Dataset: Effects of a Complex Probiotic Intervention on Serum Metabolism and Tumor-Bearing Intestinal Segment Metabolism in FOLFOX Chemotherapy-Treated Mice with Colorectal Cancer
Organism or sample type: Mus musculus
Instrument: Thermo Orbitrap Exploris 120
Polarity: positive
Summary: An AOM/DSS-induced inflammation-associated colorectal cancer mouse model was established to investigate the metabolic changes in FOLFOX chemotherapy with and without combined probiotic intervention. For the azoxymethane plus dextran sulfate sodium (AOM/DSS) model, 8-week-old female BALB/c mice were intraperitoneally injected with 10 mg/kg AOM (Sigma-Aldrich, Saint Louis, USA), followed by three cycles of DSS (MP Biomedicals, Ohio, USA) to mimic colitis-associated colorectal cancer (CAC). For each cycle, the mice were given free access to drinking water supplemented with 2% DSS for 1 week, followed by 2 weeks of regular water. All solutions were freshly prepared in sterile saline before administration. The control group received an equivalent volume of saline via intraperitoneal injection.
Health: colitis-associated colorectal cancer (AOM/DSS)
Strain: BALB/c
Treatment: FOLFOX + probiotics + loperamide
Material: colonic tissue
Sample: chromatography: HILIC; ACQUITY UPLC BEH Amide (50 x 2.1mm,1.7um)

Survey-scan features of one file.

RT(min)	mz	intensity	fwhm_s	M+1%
2.88	118.086	9.8e7	3	5
2.88	72.081	2.4e7	3	4
2.88	130.097	1.3e7	7	5
2.89	137.071	7.3e6	2	9
2.91	229.154	1.6e7	3	11
2.92	120.101	2.1e8	5	5
2.92	102.091	2.6e7	5	5
2.92	182.081	9.0e6	3	10
2.92	140.002	5.2e6	5	-
2.92	119.118	3.0e6	6	5
2.93	276.180	2.9e6	4	-
2.95	241.154	2.1e7	3	12
2.96	70.065	7.1e6	3	6
2.97	204.122	2.0e9	3	10
2.97	116.070	1.7e8	3	6
2.97	407.238	1.9e7	3	-
2.97	205.121	9.1e6	3	-
2.97	130.086	6.3e6	3	7
2.98	262.165	2.0e7	3	13
3.01	242.079	8.0e6	3	10
3.01	203.175	5.6e6	3	-
3.01	191.982	5.1e6	3	-
3.01	340.055	4.3e6	3	-
3.01	140.047	3.0e6	5	6
3.04	136.940	1.9e8	3	2
3.04	332.894	1.6e8	3	7
3.04	234.917	1.5e8	4	4
3.04	430.871	4.4e7	3	9
3.04	528.848	3.7e7	3	11
3.04	626.825	1.9e7	3	13
3.04	290.883	1.7e7	5	5
3.04	372.829	1.7e7	4	6
3.04	470.806	1.3e7	3	8
3.04	666.760	8.2e6	3	16
3.04	724.802	6.6e6	3	17
3.04	764.737	5.6e6	3	26
3.04	568.783	5.1e6	3	11
3.04	628.801	5.1e6	3	13
3.04	336.890	5.1e6	3	7
3.04	486.837	4.6e6	3	10
3.04	530.826	3.3e6	4	16
3.04	766.723	3.2e6	3	30
3.04	822.779	3.1e6	3	-
3.04	862.714	3.0e6	3	-
3.05	472.785	3.2e6	5	9
3.05	428.795	2.8e6	5	5
3.06	176.875	1.3e8	7	1
3.06	330.818	5.5e6	5	-
3.07	94.929	4.2e7	7	-
3.07	96.928	6.4e6	8	-
3.07	84.911	5.4e6	5	-
3.08	232.841	3.2e6	7	-
3.09	314.787	8.9e6	7	3
3.11	204.123	5.2e6	10	9
3.11	76.076	4.8e6	2	-
3.11	286.105	3.4e6	3	10
3.12	248.148	2.5e8	3	12
3.12	85.132	1.4e7	3	-
3.14	151.144	8.2e6	3	6
3.15	160.200	3.3e7	3	6
3.15	84.126	1.7e7	3	2
3.15	123.088	4.8e6	3	-
3.15	159.194	4.3e6	3	-
3.16	85.132	1.4e8	3	3
3.16	169.257	4.7e7	3	6
3.16	76.076	4.1e7	3	3
3.16	168.251	1.2e7	3	-
3.16	190.107	6.4e6	3	9
3.17	84.126	1.8e7	3	2
3.17	205.100	7.8e6	3	7
3.18	166.086	8.6e6	3	9
3.19	160.097	8.2e6	6	7
3.19	130.097	4.4e6	14	-
3.20	148.042	8.1e6	6	5
3.20	245.106	7.1e6	3	8
3.20	90.055	3.6e6	3	-
3.21	126.102	1.4e7	3	6
3.21	143.081	6.0e6	3	6
3.21	146.165	3.8e6	10	-
3.23	176.128	7.2e7	3	9
3.24	187.107	2.9e7	3	9
3.25	162.112	1.2e7	4	8
3.25	160.901	2.9e6	14	-
3.27	158.165	1.3e7	10	9
3.27	174.087	5.0e6	8	6
3.27	146.165	3.8e6	5	8
3.29	417.245	2.3e7	3	19
3.29	110.027	1.8e7	3	-
3.29	132.065	9.8e6	2	-
3.29	175.119	3.4e6	3	-
3.30	90.055	5.9e7	3	4
3.31	265.111	1.5e7	6	12
3.33	316.921	7.8e6	7	4
3.33	134.019	2.8e6	4	-
3.34	154.058	1.5e8	3	4
3.34	104.992	1.2e8	4	2
3.34	263.146	1.1e8	3	8
3.34	268.998	8.1e7	4	7
3.34	186.995	7.5e7	4	4
3.34	176.040	5.8e7	3	4
3.34	128.953	4.4e7	4	1
3.34	285.128	4.3e7	3	8
3.34	416.197	3.8e7	3	-
3.34	136.048	3.5e7	3	5
3.34	547.266	2.1e7	3	-
3.34	292.959	2.0e7	4	7
3.34	226.988	1.9e7	4	5
3.34	351.001	1.7e7	3	10
3.34	678.336	1.4e7	2	-
3.34	250.949	1.0e7	5	4
3.34	374.962	9.9e6	3	6
3.34	258.043	9.1e6	3	6
3.34	307.110	8.8e6	3	9
3.34	433.004	8.7e6	3	12
3.34	216.033	8.5e6	3	5
3.34	282.005	6.6e6	3	6
3.34	332.952	6.6e6	5	8
3.34	321.997	6.1e6	4	5
3.34	438.179	5.7e6	3	-
3.34	398.923	5.1e6	5	8
3.34	364.008	4.7e6	3	-
3.34	456.965	4.4e6	3	-
3.34	340.046	4.0e6	3	-
3.34	298.036	4.0e6	3	-
3.34	329.092	3.8e6	3	-
3.34	387.969	3.4e6	3	-
3.34	170.032	3.3e6	3	-
3.35	132.076	4.7e8	5	0
3.35	133.080	2.1e7	5	1
3.35	133.074	4.8e6	5	5
3.36	234.918	1.3e7	9	2
3.36	168.946	7.1e6	8	-
3.36	356.913	3.3e6	9	6
3.37	274.910	1.3e7	9	-
3.37	422.885	2.9e6	9	-
3.39	176.128	7.9e6	3	10
3.39	340.882	6.4e6	9	3
3.39	104.107	4.4e6	3	-
3.40	162.112	2.1e9	4	8
3.40	184.094	2.2e7	3	7
3.40	163.110	5.7e6	3	-
3.40	323.217	4.5e6	3	-
3.41	103.039	5.1e6	4	-
3.44	146.092	8.5e6	5	6
3.45	192.123	1.9e7	7	8
3.49	117.066	4.2e7	3	4
3.49	122.076	8.7e6	3	-
3.49	121.079	4.2e6	3	-
3.50	120.102	2.3e7	13	5
3.50	90.055	7.4e6	3	3
3.50	244.129	2.9e6	3	9
3.51	158.165	1.3e7	16	9
3.51	146.165	3.6e6	11	8
3.54	148.042	3.9e7	3	5
3.54	229.154	1.0e7	3	12
3.54	217.129	5.4e6	3	8
3.54	241.094	4.9e6	3	-
3.54	263.076	3.6e6	3	-
3.54	160.108	2.9e6	3	8
3.55	147.076	1.5e8	4	5
3.55	130.050	3.9e7	4	5
3.55	191.040	1.1e7	5	6
3.55	169.058	2.9e6	3	-
3.56	104.070	6.7e7	3	4
3.56	87.044	1.5e7	3	5
3.56	86.060	1.1e7	3	4
3.57	110.108	2.5e7	3	4
3.57	93.082	3.7e6	3	-
3.57	267.134	3.4e6	3	14
3.57	92.098	3.2e6	3	-
3.59	189.123	4.3e6	3	8
3.60	112.087	2.1e7	7	5
3.60	241.154	1.3e7	3	13
3.62	146.117	3.7e8	3	8
3.65	175.119	3.0e6	10	7
3.67	118.086	7.8e7	2	7
3.67	101.060	1.4e7	2	7
3.67	434.189	3.1e6	4	21
3.67	146.165	3.1e6	7	-
3.68	100.076	8.0e6	3	4
3.69	160.133	7.0e8	3	9
3.69	280.092	1.8e8	4	8
3.69	221.018	4.3e6	4	-
3.70	258.109	1.3e9	3	9
3.70	537.194	1.4e8	3	17
3.70	296.066	4.4e7	4	9
3.70	515.212	3.1e7	3	21
3.70	553.168	1.6e7	3	18
3.70	104.107	1.4e7	4	6
3.70	794.297	8.8e6	3	-
3.70	284.106	5.1e6	3	8
3.70	184.073	4.5e6	4	6
3.70	523.199	4.1e6	3	-
3.70	361.087	3.9e6	3	-
3.71	362.083	1.6e7	3	12
3.71	505.168	4.9e6	3	-
3.71	336.087	4.5e6	4	12
3.71	523.178	3.7e6	3	-
3.72	226.084	8.2e7	4	7
3.72	248.066	1.1e7	3	7
3.72	248.113	8.8e6	3	10
3.72	264.040	3.7e6	3	-
3.74	238.045	1.2e7	3	4
3.74	216.063	1.1e7	3	6
3.74	260.027	5.3e6	3	7
3.74	198.085	3.6e6	6	-
3.75	148.060	1.4e8	3	6
3.75	154.074	4.5e7	3	-
3.75	147.076	2.1e7	8	-
3.75	130.050	1.9e7	4	5
3.75	304.161	1.0e7	3	11
3.75	290.182	8.7e6	5	12
3.75	84.044	7.2e6	4	5
3.75	176.103	6.7e6	6	6
3.75	102.055	4.2e6	3	-
3.75	136.064	3.6e6	3	-
3.77	120.102	7.8e6	15	-
3.77	192.024	5.5e6	5	6
3.78	175.071	5.4e6	3	7
3.79	175.119	4.6e6	17	7
3.80	262.128	2.2e7	3	12
3.80	317.193	9.8e6	4	12
3.80	276.192	5.1e6	3	12
3.82	405.209	1.1e7	3	17
3.87	242.078	1.5e7	3	8
3.88	150.112	3.3e6	21	-
3.91	245.113	1.1e7	3	10
3.93	260.171	3.2e7	6	10
3.93	261.144	1.4e7	3	12
3.94	213.123	1.2e7	5	11
3.95	355.092	3.1e6	4	11
3.96	306.075	5.2e6	5	10
3.96	345.084	3.6e6	4	11
3.96	177.033	2.8e6	5	5
3.97	156.077	8.9e6	14	5
3.97	246.156	8.6e6	3	9
3.97	246.145	5.9e6	3	10
3.98	229.118	3.1e6	4	10
4.04	147.076	1.1e7	8	-
4.04	258.110	9.7e6	8	9
4.04	308.091	9.5e6	22	11
4.04	276.119	4.5e6	3	11
4.06	310.176	6.0e6	4	15
4.07	260.172	3.3e6	6	10
4.08	348.070	1.5e7	6	11
4.16	489.115	3.3e6	3	15
4.17	158.165	7.6e6	23	9
4.18	322.070	1.6e7	3	11
4.18	247.094	1.1e7	6	10
4.18	339.097	4.8e6	3	10
4.18	345.071	4.6e6	5	11
4.18	361.079	4.5e6	3	11
4.18	232.140	4.3e6	8	7
4.25	304.161	5.5e6	4	11
4.27	277.103	1.1e7	4	11
4.33	431.236	2.9e6	4	17
4.35	156.077	1.2e7	30	-
4.36	175.119	4.6e6	28	-
4.36	291.130	3.6e6	4	10
4.48	233.149	4.7e6	3	10
4.53	142.026	1.2e7	7	2
4.56	272.089	3.4e7	6	8
4.57	613.159	1.4e7	5	24
4.57	290.100	2.9e6	7	9
4.63	184.073	7.6e8	7	5
4.63	286.087	2.8e6	8	8
4.64	367.139	1.3e7	5	10
4.64	206.055	6.3e6	8	6
4.66	262.050	4.4e7	9	-
4.67	203.150	2.0e7	20	9
4.72	437.261	3.1e6	4	48
4.74	484.277	3.4e6	3	27
4.75	242.642	1.6e7	3	24
4.81	328.695	2.9e6	4	32
4.85	175.118	9.3e7	16	7
4.86	147.113	7.5e6	13	6
4.91	156.077	9.0e6	32	7
4.91	189.159	4.7e6	9	10
5.02	246.181	1.7e7	4	12
5.05	357.249	5.1e6	5	18
5.12	369.249	3.2e6	6	18
5.16	83.060	3.6e6	27	-
5.21	83.060	3.9e6	19	-
5.26	158.165	4.0e6	40	9
5.75	74.096	3.1e6	11	-
5.86	74.096	6.2e6	7	-
5.89	74.096	5.7e6	3	-
